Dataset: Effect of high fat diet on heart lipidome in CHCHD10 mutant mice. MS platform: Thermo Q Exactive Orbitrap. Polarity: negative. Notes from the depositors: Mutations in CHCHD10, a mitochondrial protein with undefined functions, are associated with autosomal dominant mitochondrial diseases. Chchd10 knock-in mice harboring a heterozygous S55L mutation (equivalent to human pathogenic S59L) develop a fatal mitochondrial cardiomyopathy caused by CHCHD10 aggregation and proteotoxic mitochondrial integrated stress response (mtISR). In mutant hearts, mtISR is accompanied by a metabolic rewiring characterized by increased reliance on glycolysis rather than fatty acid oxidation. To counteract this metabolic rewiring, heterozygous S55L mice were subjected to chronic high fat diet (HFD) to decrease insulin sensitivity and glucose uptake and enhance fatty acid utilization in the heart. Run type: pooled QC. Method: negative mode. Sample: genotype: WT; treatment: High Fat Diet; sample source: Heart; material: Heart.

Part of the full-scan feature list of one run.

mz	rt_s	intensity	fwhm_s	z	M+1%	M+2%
775.549	1471	1.8e5	2	-	-	-
831.660	1471	1.5e5	2	-	-	-
742.540	1471	1.4e5	2	-	-	-
793.559	1471	1.2e5	2	1	63	-
778.577	1471	1.1e5	3	-	-	-
880.607	1471	9.7e4	2	-	-	-
723.479	1471	8.2e4	10	2	104	-
309.171	1472	8.5e4	245	-	-	-
271.055	1474	2.1e5	13	1	10	-
377.273	1475	9.9e4	143	-	-	-
851.564	1476	2.0e5	2	-	-	-
831.660	1476	1.1e5	2	1	43	-
778.578	1476	9.7e4	2	-	-	-
766.540	1479	6.5e5	2	-	-	-
850.561	1479	5.7e5	2	1	50	22
885.551	1479	3.9e5	2	1	54	18
832.608	1479	3.4e5	2	1	53	15
774.545	1479	3.3e5	2	-	-	-
791.544	1479	3.2e5	2	-	-	-
792.555	1479	2.8e5	2	1	45	-
830.593	1479	2.5e5	2	1	54	-
826.562	1479	2.5e5	2	1	43	-
750.545	1479	1.7e5	2	1	46	-
776.559	1479	1.5e5	2	1	45	-
804.577	1479	1.4e5	2	-	-	-
855.596	1479	1.3e5	2	-	-	-
831.660	1479	1.3e5	2	-	-	-
762.509	1479	1.3e5	3	-	-	-
788.522	1479	1.1e5	3	1	53	-
778.575	1479	9.4e4	2	-	-	-
802.561	1479	9.1e4	3	-	-	-
768.547	1479	8.5e4	2	-	-	-
734.048	1480	1.0e5	130	-	-	-
850.561	1484	5.1e5	2	1	52	24
885.551	1484	3.4e5	2	-	-	-
832.608	1484	3.1e5	2	1	47	-
827.565	1484	1.1e5	2	-	-	-
831.660	1484	1.0e5	2	-	-	-
834.530	1484	1.0e5	3	-	-	-
1465.970	1484	5.1e5	268	-	-	-
850.561	1488	4.6e5	2	1	52	24
885.551	1488	3.0e5	2	1	51	-
832.609	1488	2.9e5	2	1	47	-
826.562	1488	2.0e5	2	1	46	-
776.559	1488	1.0e5	2	-	-	-
831.661	1488	9.1e4	2	-	-	-
766.540	1503	6.1e5	1	1	49	14
850.562	1503	5.8e5	1	1	52	26
885.551	1503	3.8e5	1	1	53	17
832.608	1503	3.4e5	1	1	51	-
774.545	1503	3.2e5	1	1	50	-
854.593	1503	2.6e5	1	-	-	-
830.593	1503	2.5e5	1	-	-	-
792.555	1503	2.5e5	1	1	45	27
826.562	1503	2.3e5	1	1	49	-
762.509	1503	1.6e5	1	1	41	-
750.545	1503	1.5e5	1	1	49	-
742.540	1503	1.3e5	1	1	50	-
831.661	1503	1.0e5	1	-	-	-
788.523	1503	9.9e4	1	-	-	-
880.607	1503	9.4e4	1	-	-	-
778.576	1503	8.9e4	2	-	-	-
850.561	1516	3.0e5	1	1	55	26
885.551	1516	2.4e5	1	1	54	18
832.608	1516	1.7e5	1	1	45	-
826.562	1516	1.4e5	1	1	42	-
793.559	1516	9.4e4	1	-	-	-
776.560	1516	9.1e4	1	-	-	-
396.146	1522	1.4e5	140	-	-	-
496.103	1522	9.2e4	93	-	-	-
766.540	1524	7.7e5	1	1	47	15
850.561	1524	7.3e5	1	1	56	22
790.540	1524	6.9e5	1	1	54	-
885.551	1524	5.7e5	1	1	55	-
832.608	1524	4.4e5	1	1	50	-
774.545	1524	3.9e5	1	1	51	-
792.555	1524	3.3e5	1	1	51	-
854.593	1524	3.0e5	1	1	50	24
830.593	1524	2.9e5	1	1	50	-
826.562	1524	2.9e5	1	1	51	-
750.545	1524	2.2e5	1	1	51	-
776.560	1524	1.9e5	1	1	40	-
804.577	1524	1.6e5	1	1	41	-
802.562	1524	1.6e5	1	-	-	-
742.540	1524	1.6e5	1	1	44	-
762.509	1524	1.5e5	1	-	-	-
878.593	1524	1.4e5	1	-	-	-
834.530	1524	1.1e5	1	1	65	21
788.522	1524	1.1e5	1	-	-	-
880.607	1524	1.0e5	1	-	-	-
1185.737	1524	9.9e4	1	1	66	-
747.521	1524	8.6e4	1	-	-	-
494.106	1526	1.9e5	108	-	-	-
492.110	1528	1.6e5	114	-	-	-
850.561	1532	1.1e5	1	1	47	-
885.551	1532	9.7e4	1	-	-	-
1190.063	1533	1.2e5	7	1	92	54
424.178	1544	9.5e4	138	-	-	-
410.162	1545	1.3e5	140	-	-	-
1258.126	1553	2.9e5	7	1	108	57
1326.189	1576	8.8e4	8	1	110	56
393.172	1597	9.1e4	140	-	-	-
766.540	1598	6.8e5	1	1	51	-
790.540	1598	5.8e5	1	1	50	-
850.562	1598	5.4e5	2	-	-	-
832.609	1598	4.4e5	1	-	-	-
885.551	1598	3.9e5	1	-	-	-
774.546	1598	3.7e5	1	1	50	-
792.555	1598	3.1e5	1	1	45	-
830.593	1598	2.5e5	1	1	51	-
826.562	1598	2.4e5	1	-	-	-
854.593	1598	2.3e5	1	1	61	-
750.546	1598	1.8e5	1	-	-	-
776.560	1598	1.6e5	2	-	-	-
852.573	1598	1.6e5	2	-	-	-
742.541	1598	1.4e5	1	-	-	-
762.509	1598	1.4e5	1	-	-	-
804.578	1598	1.3e5	2	-	-	-
878.593	1598	1.2e5	1	1	53	-
834.530	1598	1.1e5	1	1	56	24
880.607	1598	1.0e5	2	-	-	-
788.524	1598	9.6e4	2	-	-	-
1185.737	1598	9.0e4	1	-	-	-
379.156	1614	9.3e4	143	-	-	-
633.886	1625	8.3e4	148	-	-	-
254.065	1641	1.4e5	198	-	-	-
387.115	1642	8.2e4	13	-	-	-
469.913	1644	2.3e5	7	-	-	-
333.938	1644	1.6e5	8	-	-	-
401.926	1644	1.6e5	7	-	-	-
503.882	1644	1.1e5	6	1	15	-
367.907	1644	1.1e5	10	1	15	-
442.894	1644	1.1e5	6	-	-	-
435.894	1644	9.4e4	8	1	19	-
265.951	1644	9.3e4	8	-	-	-
594.002	1644	8.7e4	6	1	22	-
458.028	1644	8.6e4	7	1	20	-
306.919	1644	8.2e4	9	-	-	-
605.890	1644	3.3e5	5	1	9	-
537.902	1644	2.8e5	6	1	9	-
673.877	1644	2.2e5	6	1	11	-
741.864	1644	1.9e5	6	-	-	-
578.869	1644	1.9e5	7	-	-	-
646.857	1644	1.8e5	7	-	-	-
510.882	1644	1.7e5	7	-	-	-
809.850	1644	1.5e5	6	-	-	-
714.844	1644	1.5e5	7	-	-	-
782.833	1644	1.4e5	7	-	-	-
877.837	1644	1.3e5	5	-	-	-
706.940	1644	9.3e4	13	1	42	37
792.861	1645	5.1e5	6	1	17	5
860.849	1645	3.3e5	5	1	13	-
928.837	1645	2.0e5	5	1	20	-
249.978	1645	1.7e5	7	-	-	-
996.824	1645	1.3e5	5	1	17	-
439.889	1645	1.0e5	5	-	-	-
507.876	1645	8.5e4	5	-	-	-
575.864	1645	8.4e4	4	-	-	-
656.886	1646	9.0e5	6	1	11	5
384.936	1646	8.4e5	7	1	8	3
724.874	1646	6.9e5	6	1	14	5
944.810	1646	1.6e5	5	1	48	-
850.821	1646	8.9e4	9	1	29	35
808.835	1646	3.3e5	5	-	-	-
876.823	1646	2.2e5	6	-	-	-
235.926	1646	1.9e5	5	-	-	-
1012.798	1646	1.0e5	4	1	43	22
689.851	1646	1.0e5	7	-	-	-
248.961	1647	7.4e5	8	1	5	2
604.872	1647	5.9e5	7	-	-	-
672.860	1647	5.0e5	7	-	-	-
740.847	1647	4.1e5	6	-	-	-
400.910	1647	1.6e5	7	-	-	-
621.863	1647	1.1e5	8	-	-	-
582.881	1647	1.1e5	5	-	-	-
824.809	1647	1.1e5	5	-	-	-
536.885	1647	5.2e5	7	-	-	-
620.846	1647	1.3e5	6	-	-	-
514.894	1647	1.1e5	7	-	-	-
552.859	1647	1.0e5	6	-	-	-
698.873	1647	8.4e4	9	-	-	-
756.821	1647	1.3e5	6	-	-	-
396.891	1647	9.5e4	7	-	-	-
378.919	1647	8.3e4	8	-	-	-
468.897	1648	3.2e5	7	-	-	-
688.834	1648	1.3e5	7	-	-	-
332.922	1648	1.2e5	8	-	-	-
892.798	1648	9.2e4	6	-	-	-
624.869	1649	8.8e4	6	-	-	-
526.869	1650	9.0e4	6	-	-	-
730.827	1650	8.4e4	9	-	-	-
766.541	1651	2.3e5	3	1	39	-
830.594	1651	1.1e5	5	1	59	-
790.541	1651	2.0e5	6	1	52	-
832.609	1651	1.5e5	3	1	56	-
854.593	1651	1.3e5	5	1	46	-
774.546	1651	1.2e5	3	1	54	-
792.555	1651	9.5e4	3	1	44	28
878.594	1652	2.5e5	3	1	54	24
746.515	1652	1.9e5	3	-	-	-
747.520	1652	1.8e5	3	1	44	10
885.552	1652	5.0e5	4	1	54	21
802.562	1652	3.3e5	2	1	48	27
828.577	1652	1.6e5	2	1	51	-
762.510	1652	1.6e5	4	1	56	-
788.523	1652	1.4e5	2	1	51	-
764.525	1652	1.1e5	3	1	44	-
826.563	1653	2.8e5	4	1	56	-
852.576	1653	1.4e5	5	1	56	-
794.624	1653	8.7e4	5	1	59	17
850.563	1655	4.2e5	2	1	53	-
834.531	1655	9.2e4	7	-	-	-
231.932	1663	2.8e5	12	-	-	-
354.062	1664	9.5e4	20	-	-	-
346.057	1666	1.2e5	30	-	-	-
347.041	1667	1.1e5	43	1	14	-
1447.969	1720	8.4e4	19	1	99	-
311.169	1795	1.3e5	36	-	-	-
